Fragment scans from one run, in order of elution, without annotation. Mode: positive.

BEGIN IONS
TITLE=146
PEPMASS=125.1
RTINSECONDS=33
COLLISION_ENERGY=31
72.4 3
81.0 26
82.3 17
83.1 8
84.1 26
85.1 91
92.4 7
95.1 4
96.3 15
97.1 52
98.2 36
101.7 18
107.1 40
108.2 21
109.0 11
110.3 4
115.3 100
125.2 9
END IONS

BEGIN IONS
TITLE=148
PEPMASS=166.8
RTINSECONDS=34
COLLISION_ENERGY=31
60.1 6
81.3 3
95.2 4
105.2 5
107.2 13
109.1 5
111.1 5
112.2 5
120.1 44
121.1 45
122.3 9
123.2 29
124.1 12
125.2 15
129.2 6
130.1 7
135.1 17
136.6 44
138.1 30
139.1 43
140.2 4
145.0 3
147.1 7
148.0 34
149.0 100
157.8 28
158.8 4
167.0 4
END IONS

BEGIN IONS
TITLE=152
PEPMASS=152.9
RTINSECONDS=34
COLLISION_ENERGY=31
84.2 5
93.1 5
95.2 12
96.2 3
107.1 13
108.1 12
109.2 24
110.1 4
121.1 15
124.1 19
125.1 20
134.0 31
135.0 100
136.1 16
143.6 79
144.3 9
END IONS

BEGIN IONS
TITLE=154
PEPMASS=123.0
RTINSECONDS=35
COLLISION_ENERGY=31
57.2 17
67.2 5
75.8 4
77.2 7
79.2 50
81.1 100
93.0 4
94.2 12
95.1 71
96.1 10
99.9 76
104.9 91
114.7 12
123.0 77
END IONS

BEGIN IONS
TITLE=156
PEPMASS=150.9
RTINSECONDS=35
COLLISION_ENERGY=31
89.0 6
91.2 6
93.2 4
95.0 7
105.1 7
106.1 5
107.1 46
108.2 5
109.2 44
122.1 11
123.2 54
127.2 14
131.9 47
133.1 100
134.1 9
END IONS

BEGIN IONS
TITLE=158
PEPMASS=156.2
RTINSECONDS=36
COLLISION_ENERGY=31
95.2 3
110.1 100
111.1 4
END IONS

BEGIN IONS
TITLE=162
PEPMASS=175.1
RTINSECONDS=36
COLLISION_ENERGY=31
60.1 47
70.2 7
112.1 6
114.1 5
115.4 5
116.1 49
130.1 40
140.2 3
157.1 78
158.2 100
END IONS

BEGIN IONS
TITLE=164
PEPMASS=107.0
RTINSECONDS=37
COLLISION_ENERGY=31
60.3 20
75.3 9
79.1 44
88.2 29
89.2 26
107.2 100
END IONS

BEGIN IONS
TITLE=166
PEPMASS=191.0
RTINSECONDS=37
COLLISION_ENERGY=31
122.9 100
END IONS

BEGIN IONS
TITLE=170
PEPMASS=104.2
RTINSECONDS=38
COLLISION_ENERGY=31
60.2 100
61.3 4
86.4 7
104.2 37
END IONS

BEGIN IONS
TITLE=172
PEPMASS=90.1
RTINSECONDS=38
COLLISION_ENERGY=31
62.1 3
72.1 100
END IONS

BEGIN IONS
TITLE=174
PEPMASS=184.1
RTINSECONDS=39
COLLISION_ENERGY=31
60.1 12
86.1 100
87.1 4
125.0 28
END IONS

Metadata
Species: Rattus norvegicus
Mass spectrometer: Thermo Q Exactive Orbitrap
Study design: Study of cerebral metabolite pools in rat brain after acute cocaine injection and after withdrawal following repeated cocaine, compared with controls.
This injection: method: positive mode, reversed phase C18-PFP; material: brain tissue; chromatography: Reversed phase; ACE Excel 2 C18-PFP (100 x 2.1mm, 2um)
Project: Cocaine administration and withdrawal
Repository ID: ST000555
